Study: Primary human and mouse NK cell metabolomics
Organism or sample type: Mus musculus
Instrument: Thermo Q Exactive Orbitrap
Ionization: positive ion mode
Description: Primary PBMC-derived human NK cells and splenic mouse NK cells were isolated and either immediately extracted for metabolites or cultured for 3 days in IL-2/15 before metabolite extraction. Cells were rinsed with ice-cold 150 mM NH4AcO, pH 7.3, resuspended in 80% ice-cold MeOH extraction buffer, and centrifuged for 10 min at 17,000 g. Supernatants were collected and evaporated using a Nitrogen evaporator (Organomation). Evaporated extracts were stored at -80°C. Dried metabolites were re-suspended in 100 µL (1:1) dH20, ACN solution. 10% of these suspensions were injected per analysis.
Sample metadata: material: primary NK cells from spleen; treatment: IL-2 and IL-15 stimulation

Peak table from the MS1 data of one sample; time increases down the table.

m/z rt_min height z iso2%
113.071 3.29 7.7e3 - -
250.025 3.29 2.5e3 - -
308.170 3.29 2.2e3 - -
131.082 3.29 1.7e3 - -
615.261 3.29 1.5e3 - -
116.071 3.34 3.2e3 - -
344.228 3.34 2.4e3 - -
184.097 3.34 2.3e3 - -
156.150 3.34 2.2e3 - -
256.300 3.38 5.9e3 - -
177.055 3.38 2.9e3 - -
217.180 3.38 2.7e3 - -
258.206 3.38 2.2e3 - -
194.998 3.38 2.2e3 - -
340.394 3.38 2.0e3 - -
362.217 3.38 1.7e3 - -
256.263 3.42 4.8e3 - -
171.142 3.42 4.3e3 - -
172.170 3.42 3.6e3 - -
165.128 3.42 2.7e3 - -
331.174 3.42 2.3e3 - -
221.074 3.42 1.8e3 - -
154.123 3.46 1.3e4 - -
210.080 3.46 8.2e3 - -
212.081 3.46 6.4e3 - -
178.986 3.46 3.4e3 - -
264.243 3.46 3.2e3 - -
212.033 3.46 2.8e3 - -
212.149 3.46 2.7e3 - -
287.222 3.46 2.6e3 - -
181.997 3.46 2.4e3 - -
245.113 3.46 2.3e3 - -
280.121 3.46 2.2e3 - -
290.269 3.46 2.1e3 - -
232.154 3.50 9.4e3 - -
172.146 3.50 5.1e3 - -
211.200 3.50 4.7e3 - -
209.165 3.50 3.2e3 - -
80.050 3.50 2.7e3 - -
271.154 3.50 1.7e3 - -
168.150 3.58 9.4e3 - -
212.112 3.58 3.1e3 - -
241.180 3.58 2.2e3 - -
121.040 3.62 8.3e3 - -
196.170 3.62 2.6e3 - -
96.081 3.62 2.5e3 - -
159.157 3.62 2.2e3 - -
225.112 3.62 2.1e3 - -
157.123 3.66 2.6e3 - -
95.086 3.66 2.3e3 - -
251.128 3.66 2.2e3 - -
116.127 3.66 2.1e3 - -
168.158 3.66 1.8e3 - -
133.101 3.66 1.7e3 - -
388.342 3.66 1.6e3 - -
167.082 3.70 3.3e3 - -
238.180 3.70 3.0e3 - -
127.112 3.70 2.3e3 - -
237.123 3.70 1.4e3 - -
244.133 3.75 3.9e3 - -
179.118 3.75 3.0e3 - -
262.193 3.75 3.0e3 - -
131.118 3.75 2.2e3 - -
267.159 3.75 1.8e3 - -
150.113 3.78 1.3e4 - -
258.156 3.78 3.3e3 - -
113.060 3.78 2.3e3 - -
135.081 3.78 2.1e3 - -
283.274 3.83 5.0e3 - -
177.128 3.83 2.5e3 - -
308.197 3.83 2.1e3 - -
318.170 3.83 1.9e3 - -
167.143 3.87 2.8e3 - -
250.025 3.87 2.8e3 - -
108.081 3.87 2.5e3 - -
223.169 3.87 2.3e3 - -
283.165 3.87 2.3e3 - -
156.150 3.87 2.2e3 - -
332.207 3.91 2.6e3 - -
227.091 3.91 2.4e3 - -
144.081 3.91 2.1e3 - -
256.165 3.91 1.8e3 - -
393.290 3.95 2.4e3 - -
130.065 3.95 2.3e3 - -
100.087 3.95 1.9e3 - -
186.185 3.95 1.8e3 - -
185.184 3.99 2.2e3 - -
150.121 3.99 2.0e3 - -
129.103 3.99 1.7e3 - -
114.111 4.03 3.0e3 - -
353.207 4.03 2.7e3 - -
123.056 4.03 2.4e3 - -
192.168 4.08 2.8e3 - -
405.169 4.08 2.7e3 - -
255.134 4.08 2.0e3 - -
225.149 4.11 2.4e3 - -
235.137 4.11 2.3e3 - -
342.218 4.11 2.2e3 - -
211.108 4.11 2.1e3 - -
201.149 4.11 1.9e3 - -
